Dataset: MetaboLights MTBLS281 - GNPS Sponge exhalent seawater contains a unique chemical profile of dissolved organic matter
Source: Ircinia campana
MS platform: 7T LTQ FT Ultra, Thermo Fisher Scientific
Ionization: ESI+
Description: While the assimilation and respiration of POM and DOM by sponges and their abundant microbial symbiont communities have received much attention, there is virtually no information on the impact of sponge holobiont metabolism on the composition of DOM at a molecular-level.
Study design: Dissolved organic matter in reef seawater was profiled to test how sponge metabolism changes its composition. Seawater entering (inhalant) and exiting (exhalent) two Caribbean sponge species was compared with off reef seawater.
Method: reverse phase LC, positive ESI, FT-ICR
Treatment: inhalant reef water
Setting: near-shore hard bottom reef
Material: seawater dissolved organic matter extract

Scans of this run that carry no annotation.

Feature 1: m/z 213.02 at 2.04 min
(111.001, 4)
(116.010, 8)
(120.968, 5)
(142.161, 4)
(153.097, 13)
(154.062, 7)
(166.065, 5)
(166.922, 17)
(168.026, 6)
(169.022, 9)
(171.107, 5)
(177.083, 24)
(181.092, 11)
(184.039, 4)
(185.011, 10)
(194.121, 33)
(195.007, 100)
(196.080, 11)

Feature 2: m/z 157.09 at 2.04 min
(96.946, 12)
(98.870, 5)
(110.953, 21)
(113.052, 5)
(114.945, 7)
(116.017, 5)
(120.936, 3)
(125.018, 7)
(127.031, 5)
(129.018, 11)
(138.932, 100)
(139.918, 4)

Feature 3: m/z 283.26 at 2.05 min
(149.192, 4)
(163.070, 4)
(178.999, 5)
(211.038, 7)
(212.140, 5)
(223.103, 11)
(224.009, 15)
(237.113, 21)
(237.946, 8)
(239.087, 15)
(247.131, 17)
(248.111, 5)
(253.240, 4)
(255.072, 12)
(265.101, 100)
(266.088, 40)
(273.985, 9)
(274.700, 4)

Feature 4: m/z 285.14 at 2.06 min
(197.126, 8)
(221.074, 3)
(223.026, 3)
(224.168, 4)
(225.056, 10)
(226.173, 9)
(239.123, 43)
(241.086, 6)
(249.109, 12)
(252.028, 28)
(253.119, 7)
(256.952, 4)
(266.110, 4)
(267.074, 53)
(268.116, 4)
(270.085, 100)

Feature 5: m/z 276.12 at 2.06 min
(164.190, 4)
(174.095, 4)
(202.103, 5)
(214.214, 9)
(216.063, 4)
(218.982, 13)
(220.177, 5)
(230.220, 14)
(232.142, 8)
(233.091, 4)
(240.049, 10)
(244.065, 5)
(248.111, 15)
(254.128, 4)
(257.081, 4)
(258.097, 100)
(259.208, 18)
(267.008, 4)

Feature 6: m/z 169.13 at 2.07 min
(84.971, 3)
(98.920, 6)
(108.933, 17)
(110.010, 4)
(110.888, 20)
(112.919, 4)
(123.033, 12)
(123.937, 4)
(125.983, 10)
(126.994, 21)
(127.951, 4)
(132.987, 6)
(136.929, 4)
(138.002, 4)
(140.993, 17)
(150.943, 100)
(152.042, 5)

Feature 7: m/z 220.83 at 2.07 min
(137.028, 9)
(138.108, 6)
(160.190, 7)
(160.956, 5)
(162.144, 6)
(165.092, 9)
(174.015, 13)
(174.980, 19)
(175.994, 17)
(176.915, 15)
(177.967, 20)
(178.971, 26)
(192.056, 29)
(193.037, 14)
(202.012, 63)
(203.041, 100)
(204.070, 12)
(204.936, 5)

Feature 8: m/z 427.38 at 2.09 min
(128.974, 12)
(269.044, 20)
(286.983, 21)
(310.109, 7)
(326.936, 7)
(354.054, 8)
(363.952, 8)
(367.254, 11)
(368.127, 7)
(381.268, 21)
(382.338, 9)
(383.284, 11)
(384.200, 7)
(390.945, 11)
(396.154, 13)
(409.049, 100)
(410.056, 69)
(411.121, 7)

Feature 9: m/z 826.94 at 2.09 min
(289.249, 25)
(402.434, 21)
(441.307, 28)
(442.273, 27)
(488.935, 21)
(525.057, 22)
(569.393, 28)
(700.573, 20)
(707.461, 40)
(725.089, 19)
(749.073, 39)
(774.885, 27)
(781.363, 66)
(782.146, 84)
(783.665, 29)
(786.045, 24)
(808.092, 47)
(809.153, 100)

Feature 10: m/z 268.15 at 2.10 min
(135.959, 4)
(174.158, 6)
(178.064, 4)
(180.148, 5)
(206.183, 5)
(208.075, 14)
(210.135, 4)
(222.009, 15)
(223.103, 11)
(224.019, 30)
(225.034, 5)
(226.112, 6)
(232.043, 9)
(232.970, 4)
(236.112, 4)
(240.018, 4)
(250.098, 100)
(251.065, 14)

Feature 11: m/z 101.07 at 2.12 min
(58.953, 30)
(73.888, 19)
(82.965, 100)
(83.983, 6)

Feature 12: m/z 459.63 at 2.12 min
(328.101, 5)
(341.165, 6)
(387.810, 6)
(395.040, 8)
(397.131, 12)
(398.260, 7)
(400.058, 8)
(405.123, 5)
(413.746, 5)
(415.133, 23)
(416.089, 24)
(422.888, 13)
(424.148, 6)
(441.085, 100)
(442.132, 78)
(443.012, 11)
(449.811, 10)
(451.214, 13)

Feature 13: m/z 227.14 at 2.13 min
(125.961, 5)
(167.134, 7)
(168.111, 12)
(169.075, 5)
(181.063, 13)
(183.180, 3)
(185.193, 5)
(186.067, 3)
(191.115, 14)
(195.077, 7)
(199.070, 7)
(209.062, 100)
(210.119, 10)

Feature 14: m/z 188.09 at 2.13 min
(99.973, 4)
(113.911, 3)
(126.031, 23)
(127.988, 24)
(129.136, 4)
(132.142, 4)
(142.000, 27)
(143.008, 4)
(145.004, 5)
(145.975, 19)
(152.035, 8)
(153.073, 4)
(156.155, 4)
(159.917, 10)
(161.003, 6)
(169.972, 100)
(170.967, 20)
(179.184, 5)

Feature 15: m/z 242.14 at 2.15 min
(111.925, 3)
(148.085, 80)
(166.163, 17)
(179.216, 3)
(180.037, 4)
(182.046, 17)
(183.865, 5)
(196.179, 10)
(197.101, 7)
(200.044, 5)
(205.997, 13)
(214.086, 3)
(224.032, 100)
(225.205, 12)
(227.111, 5)

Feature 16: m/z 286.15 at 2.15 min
(197.037, 14)
(198.049, 10)
(225.026, 14)
(226.032, 58)
(227.056, 12)
(239.152, 36)
(240.081, 55)
(241.107, 14)
(242.081, 9)
(250.219, 19)
(252.045, 47)
(253.110, 38)
(254.048, 11)
(257.935, 9)
(267.134, 14)
(268.046, 98)
(270.062, 95)
(271.111, 100)

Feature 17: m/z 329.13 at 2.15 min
(197.078, 4)
(241.121, 5)
(251.069, 5)
(261.071, 7)
(269.056, 10)
(270.057, 15)
(270.997, 5)
(282.162, 4)
(282.956, 36)
(285.035, 9)
(293.135, 10)
(296.164, 8)
(297.090, 5)
(301.117, 7)
(311.012, 100)
(312.111, 16)
(314.111, 23)
(320.018, 11)

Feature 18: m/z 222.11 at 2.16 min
(122.077, 4)
(139.955, 5)
(147.827, 5)
(151.871, 5)
(162.069, 36)
(164.195, 5)
(166.132, 5)
(176.054, 12)
(177.169, 4)
(178.034, 20)
(179.980, 13)
(186.109, 5)
(192.090, 7)
(194.173, 17)
(204.118, 100)
(205.039, 16)
(206.172, 5)
(207.163, 23)

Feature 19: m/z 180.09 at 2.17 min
(79.902, 4)
(94.009, 9)
(109.996, 5)
(119.938, 5)
(120.926, 3)
(123.972, 19)
(134.032, 8)
(134.967, 4)
(135.991, 13)
(136.997, 29)
(137.957, 27)
(139.001, 3)
(150.151, 12)
(152.073, 21)
(153.004, 6)
(161.938, 100)
(163.059, 20)
(170.976, 6)

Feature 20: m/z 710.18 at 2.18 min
(298.149, 7)
(304.352, 5)
(409.385, 6)
(490.196, 5)
(497.110, 5)
(501.221, 6)
(619.359, 7)
(623.383, 7)
(628.168, 5)
(630.267, 15)
(646.802, 15)
(648.194, 9)
(666.174, 15)
(679.908, 9)
(688.264, 9)
(691.434, 14)
(692.127, 100)
(695.214, 6)

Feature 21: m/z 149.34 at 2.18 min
(59.926, 5)
(62.945, 3)
(87.050, 9)
(93.066, 7)
(102.942, 3)
(103.950, 11)
(105.066, 6)
(105.989, 12)
(106.903, 12)
(108.033, 6)
(119.045, 8)
(120.958, 34)
(121.998, 4)
(130.937, 100)
(132.083, 31)
(133.031, 3)

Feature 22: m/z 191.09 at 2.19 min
(120.859, 4)
(122.913, 7)
(127.121, 13)
(129.098, 5)
(130.989, 21)
(135.066, 14)
(145.032, 29)
(145.935, 5)
(146.863, 14)
(148.079, 6)
(149.054, 18)
(149.872, 40)
(155.025, 16)
(159.067, 14)
(163.081, 28)
(171.098, 4)
(173.004, 100)
(174.160, 23)

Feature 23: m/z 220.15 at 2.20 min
(86.888, 89)
(113.063, 11)
(142.948, 15)
(149.099, 5)
(159.985, 7)
(164.133, 5)
(174.087, 18)
(174.914, 7)
(176.051, 10)
(178.053, 21)
(178.868, 7)
(187.954, 7)
(188.943, 19)
(192.083, 18)
(197.070, 6)
(202.034, 100)
(203.058, 24)
(210.960, 10)

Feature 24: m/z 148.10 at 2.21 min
(57.915, 4)
(75.968, 8)
(84.023, 11)
(86.095, 6)
(86.955, 4)
(87.917, 13)
(91.035, 5)
(102.125, 13)
(105.010, 22)
(106.059, 13)
(111.873, 4)
(113.049, 17)
(116.057, 16)
(120.040, 19)
(125.133, 4)
(130.063, 100)
(132.104, 22)
(139.057, 38)

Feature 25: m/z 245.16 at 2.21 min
(113.097, 10)
(114.942, 15)
(140.942, 10)
(157.046, 24)
(158.120, 29)
(173.030, 8)
(174.980, 9)
(185.052, 16)
(186.003, 12)
(199.033, 17)
(200.171, 22)
(201.136, 9)
(202.012, 7)
(203.121, 12)
(216.999, 12)
(227.062, 100)
(227.983, 44)
(236.278, 14)

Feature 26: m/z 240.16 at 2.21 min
(83.921, 5)
(176.087, 4)
(178.113, 4)
(179.104, 3)
(179.998, 24)
(181.013, 4)
(182.045, 7)
(194.014, 17)
(196.067, 11)
(198.090, 4)
(204.172, 4)
(208.068, 5)
(209.143, 3)
(212.068, 6)
(222.053, 89)
(223.044, 23)
(230.967, 4)
(240.159, 100)

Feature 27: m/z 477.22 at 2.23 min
(230.975, 4)
(287.065, 6)
(295.063, 6)
(313.034, 7)
(339.107, 10)
(375.250, 3)
(393.160, 10)
(411.144, 6)
(415.215, 4)
(416.052, 3)
(432.198, 8)
(433.311, 5)
(441.138, 8)
(458.205, 16)
(459.129, 100)
(460.120, 16)

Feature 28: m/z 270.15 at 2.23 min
(126.988, 8)
(154.955, 34)
(156.035, 3)
(184.056, 4)
(192.123, 5)
(208.220, 7)
(210.075, 24)
(211.034, 5)
(212.095, 7)
(224.127, 17)
(225.059, 7)
(226.102, 25)
(228.151, 3)
(233.995, 11)
(242.072, 6)
(252.080, 100)
(253.027, 9)
(260.949, 3)

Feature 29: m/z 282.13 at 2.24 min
(180.034, 3)
(182.047, 4)
(194.076, 3)
(196.074, 4)
(220.081, 8)
(222.060, 11)
(224.114, 3)
(236.018, 7)
(238.071, 9)
(246.144, 8)
(263.160, 10)
(264.132, 100)
(265.012, 8)

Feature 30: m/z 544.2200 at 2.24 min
(320.188, 4)
(352.235, 6)
(398.179, 14)
(414.275, 5)
(454.177, 5)
(482.292, 10)
(497.883, 4)
(499.173, 7)
(500.091, 18)
(501.143, 7)
(508.131, 19)
(509.231, 6)
(512.067, 8)
(525.294, 11)
(526.165, 100)
(527.119, 35)
(534.669, 6)
(535.290, 13)

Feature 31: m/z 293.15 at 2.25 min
(175.990, 54)
(177.100, 10)
(206.022, 11)
(229.019, 5)
(230.148, 5)
(231.154, 9)
(232.036, 9)
(233.135, 11)
(234.070, 13)
(247.130, 15)
(248.033, 15)
(249.130, 33)
(256.996, 8)
(263.065, 6)
(265.124, 9)
(274.330, 13)
(275.094, 100)
(276.101, 38)

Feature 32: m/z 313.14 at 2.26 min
(195.024, 3)
(210.169, 4)
(239.075, 4)
(249.029, 4)
(251.027, 6)
(252.088, 5)
(253.055, 15)
(254.100, 9)
(267.011, 15)
(268.083, 5)
(269.024, 12)
(277.103, 13)
(278.090, 3)
(285.111, 5)
(295.117, 100)
(296.019, 14)
(303.725, 4)

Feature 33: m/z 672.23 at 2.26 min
(523.169, 7)
(552.294, 13)
(553.196, 6)
(566.145, 18)
(567.154, 9)
(585.309, 20)
(613.148, 9)
(618.289, 8)
(625.454, 8)
(627.321, 8)
(628.165, 21)
(636.188, 17)
(637.476, 7)
(653.119, 25)
(654.105, 100)
(654.986, 31)
(662.602, 9)
(663.320, 7)

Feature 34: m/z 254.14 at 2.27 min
(165.952, 4)
(180.077, 9)
(182.049, 4)
(190.135, 5)
(192.136, 6)
(192.982, 4)
(194.083, 42)
(194.995, 5)
(196.011, 5)
(208.104, 20)
(209.077, 6)
(210.130, 10)
(218.120, 10)
(224.224, 4)
(226.115, 7)
(235.190, 14)
(236.047, 100)
(237.054, 17)

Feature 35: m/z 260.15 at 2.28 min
(115.995, 15)
(142.069, 4)
(156.011, 11)
(174.038, 7)
(200.065, 16)
(201.103, 12)
(202.122, 12)
(214.063, 17)
(215.044, 5)
(216.076, 9)
(217.094, 7)
(224.054, 8)
(232.127, 5)
(241.106, 18)
(242.098, 83)
(243.042, 12)
(245.122, 100)
(250.892, 9)

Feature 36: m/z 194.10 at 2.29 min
(84.000, 10)
(123.944, 5)
(133.956, 7)
(134.948, 7)
(136.113, 5)
(138.015, 19)
(148.132, 22)
(149.026, 5)
(150.053, 12)
(151.044, 5)
(151.999, 12)
(152.886, 9)
(162.989, 8)
(166.062, 14)
(175.991, 100)
(177.022, 20)
(178.953, 10)
(185.099, 4)

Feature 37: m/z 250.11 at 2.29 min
(169.169, 3)
(188.039, 7)
(190.044, 7)
(191.049, 4)
(204.124, 12)
(205.116, 5)
(206.199, 10)
(207.146, 3)
(214.055, 4)
(222.188, 4)
(231.142, 4)
(232.037, 100)
(233.021, 10)
(241.217, 4)

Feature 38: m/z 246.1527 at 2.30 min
(92.973, 9)
(135.007, 63)
(139.984, 24)
(154.053, 34)
(160.127, 9)
(163.030, 9)
(181.014, 36)
(182.999, 22)
(185.086, 27)
(185.985, 14)
(198.127, 46)
(200.127, 40)
(202.102, 8)
(210.087, 10)
(211.063, 11)
(214.056, 17)
(228.063, 100)
(229.076, 48)

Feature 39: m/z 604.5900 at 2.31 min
(479.938, 7)
(485.964, 5)
(517.354, 6)
(524.101, 9)
(541.858, 10)
(543.191, 12)
(544.132, 6)
(558.313, 6)
(560.156, 25)
(561.234, 9)
(568.017, 21)
(569.134, 16)
(573.181, 8)
(574.240, 6)
(586.137, 100)
(587.097, 87)
(588.219, 7)
(594.991, 16)

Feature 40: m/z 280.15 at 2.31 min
(150.030, 3)
(190.118, 5)
(191.984, 4)
(193.982, 5)
(202.260, 3)
(216.174, 5)
(218.260, 8)
(220.159, 13)
(221.012, 4)
(222.164, 4)
(234.092, 17)
(235.015, 9)
(236.121, 40)
(244.073, 12)
(252.128, 8)
(262.078, 100)
(263.083, 16)
(270.961, 4)

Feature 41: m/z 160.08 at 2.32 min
(59.983, 5)
(74.025, 4)
(86.068, 5)
(100.070, 4)
(100.877, 39)
(103.989, 5)
(113.151, 4)
(114.064, 20)
(116.076, 5)
(117.959, 24)
(124.087, 7)
(127.994, 17)
(131.973, 8)
(133.035, 5)
(138.925, 4)
(141.954, 100)
(143.010, 18)
(160.080, 55)

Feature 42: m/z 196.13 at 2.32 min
(122.059, 4)
(124.064, 4)
(134.034, 4)
(135.016, 4)
(135.998, 30)
(136.946, 4)
(138.099, 5)
(150.012, 30)
(151.062, 4)
(152.037, 12)
(153.065, 4)
(154.047, 15)
(155.008, 5)
(160.984, 5)
(168.151, 14)
(177.964, 100)
(179.063, 13)
(181.168, 4)

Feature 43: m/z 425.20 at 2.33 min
(124.141, 8)
(229.062, 58)
(284.075, 3)
(319.137, 34)
(320.251, 15)
(324.108, 3)
(361.169, 3)
(363.162, 7)
(364.096, 3)
(365.185, 4)
(379.068, 9)
(380.012, 8)
(381.093, 18)
(382.188, 4)
(389.036, 12)
(397.184, 4)
(407.100, 100)
(408.077, 31)

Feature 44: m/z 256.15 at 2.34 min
(141.997, 24)
(166.991, 5)
(181.990, 5)
(194.093, 4)
(195.088, 7)
(196.001, 22)
(197.174, 5)
(209.063, 4)
(210.117, 19)
(211.105, 10)
(212.066, 14)
(214.054, 5)
(220.117, 9)
(224.052, 4)
(228.136, 6)
(237.175, 16)
(238.125, 100)
(239.036, 19)

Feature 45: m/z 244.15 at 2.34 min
(97.988, 4)
(128.032, 4)
(144.114, 3)
(166.156, 3)
(170.090, 5)
(182.060, 4)
(184.087, 19)
(198.063, 14)
(199.099, 4)
(200.169, 5)
(201.127, 4)
(202.079, 5)
(208.071, 15)
(216.107, 5)
(226.006, 100)
(227.124, 14)

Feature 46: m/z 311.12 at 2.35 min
(213.206, 5)
(214.114, 5)
(247.112, 5)
(248.986, 6)
(251.054, 5)
(252.165, 3)
(265.136, 16)
(266.208, 5)
(267.183, 17)
(275.119, 5)
(276.068, 4)
(281.090, 3)
(293.109, 100)
(294.070, 16)

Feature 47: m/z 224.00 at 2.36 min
(138.006, 14)
(162.056, 6)
(163.005, 7)
(164.090, 8)
(165.066, 8)
(166.076, 7)
(177.059, 8)
(177.998, 16)
(179.067, 13)
(179.984, 18)
(181.016, 8)
(181.928, 6)
(182.912, 6)
(195.092, 8)
(196.021, 9)
(205.013, 52)
(206.084, 100)
(207.086, 12)

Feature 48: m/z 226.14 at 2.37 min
(104.917, 5)
(148.100, 3)
(149.956, 25)
(154.043, 4)
(164.196, 5)
(166.020, 14)
(168.175, 3)
(179.102, 4)
(180.031, 13)
(182.053, 6)
(183.957, 3)
(190.072, 6)
(194.095, 4)
(196.917, 3)
(198.138, 7)
(208.098, 100)
(209.163, 9)

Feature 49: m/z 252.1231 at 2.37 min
(135.989, 5)
(152.009, 8)
(161.964, 6)
(166.000, 15)
(178.106, 5)
(188.066, 6)
(190.101, 7)
(192.087, 20)
(194.165, 9)
(206.036, 23)
(207.016, 6)
(208.118, 20)
(209.059, 4)
(216.087, 8)
(224.118, 10)
(233.107, 10)
(234.059, 100)
(235.079, 20)

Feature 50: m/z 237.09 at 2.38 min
(145.923, 100)
(165.047, 4)
(176.937, 6)
(178.037, 4)
(190.993, 17)
(193.131, 8)
(195.079, 5)
(208.951, 5)
(219.044, 73)
(219.989, 8)

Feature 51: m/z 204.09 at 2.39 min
(125.982, 44)
(137.877, 12)
(144.082, 7)
(158.068, 6)
(158.964, 4)
(162.057, 12)
(167.874, 30)
(172.003, 7)
(176.003, 9)
(185.940, 100)
(187.005, 9)

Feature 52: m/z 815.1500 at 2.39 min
(378.148, 12)
(608.217, 12)
(677.769, 14)
(683.233, 15)
(698.220, 18)
(726.412, 15)
(727.251, 22)
(728.330, 13)
(743.721, 17)
(769.346, 19)
(770.318, 14)
(770.898, 30)
(771.448, 31)
(779.408, 13)
(796.286, 27)
(797.003, 100)
(797.558, 13)
(798.260, 42)

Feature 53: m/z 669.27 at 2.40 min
(297.993, 6)
(478.952, 5)
(545.679, 9)
(558.082, 8)
(565.229, 5)
(574.407, 5)
(607.014, 11)
(607.893, 9)
(609.029, 7)
(610.122, 5)
(615.181, 11)
(623.030, 12)
(625.121, 24)
(633.081, 22)
(634.008, 11)
(650.705, 23)
(651.217, 100)
(652.099, 36)

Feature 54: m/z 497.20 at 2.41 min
(382.108, 4)
(417.382, 4)
(433.134, 4)
(434.132, 4)
(435.214, 6)
(437.168, 4)
(451.148, 5)
(453.108, 19)
(461.153, 19)
(462.122, 7)
(469.051, 4)
(479.091, 100)
(480.044, 28)

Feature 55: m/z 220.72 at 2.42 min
(132.014, 7)
(149.973, 7)
(159.055, 11)
(161.027, 10)
(162.060, 17)
(174.076, 20)
(175.053, 25)
(176.050, 32)
(177.068, 29)
(178.040, 22)
(178.954, 17)
(184.065, 8)
(190.992, 7)
(192.038, 24)
(192.941, 21)
(202.013, 100)
(203.096, 72)
(204.058, 12)

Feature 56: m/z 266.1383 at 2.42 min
(176.077, 3)
(180.073, 5)
(186.062, 3)
(189.000, 4)
(194.093, 18)
(203.998, 5)
(206.059, 19)
(207.155, 5)
(212.191, 3)
(219.985, 20)
(221.976, 21)
(223.072, 6)
(230.111, 7)
(235.041, 4)
(237.968, 4)
(248.106, 100)
(249.020, 20)
(256.823, 3)

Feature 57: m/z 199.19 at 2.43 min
(80.932, 7)
(82.929, 6)
(83.895, 8)
(96.957, 8)
(98.049, 7)
(108.105, 6)
(136.965, 9)
(139.011, 10)
(140.146, 8)
(143.031, 6)
(152.980, 17)
(157.093, 13)
(157.979, 6)
(163.150, 29)
(170.985, 11)
(181.035, 100)
(182.056, 19)
(190.153, 10)

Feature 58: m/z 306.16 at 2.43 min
(177.097, 8)
(177.978, 7)
(203.042, 9)
(244.102, 13)
(245.098, 10)
(246.026, 8)
(246.994, 13)
(260.118, 17)
(261.083, 8)
(262.204, 17)
(263.100, 14)
(270.101, 13)
(271.097, 10)
(276.067, 12)
(278.112, 8)
(287.102, 11)
(288.000, 100)
(289.093, 37)

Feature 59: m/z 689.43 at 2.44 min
(411.301, 5)
(472.138, 5)
(532.339, 7)
(583.303, 5)
(609.105, 8)
(610.785, 5)
(627.016, 11)
(628.102, 7)
(635.079, 8)
(644.350, 6)
(645.138, 19)
(646.225, 10)
(649.185, 7)
(653.207, 10)
(671.085, 100)
(671.890, 17)
(672.531, 8)
(680.222, 5)

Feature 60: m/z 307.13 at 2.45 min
(176.897, 11)
(178.124, 9)
(203.081, 10)
(243.180, 7)
(245.131, 14)
(246.038, 7)
(247.087, 8)
(248.033, 9)
(261.072, 11)
(262.118, 13)
(263.120, 26)
(264.176, 11)
(271.104, 17)
(272.005, 9)
(277.095, 9)
(288.157, 24)
(289.098, 100)
(290.039, 31)
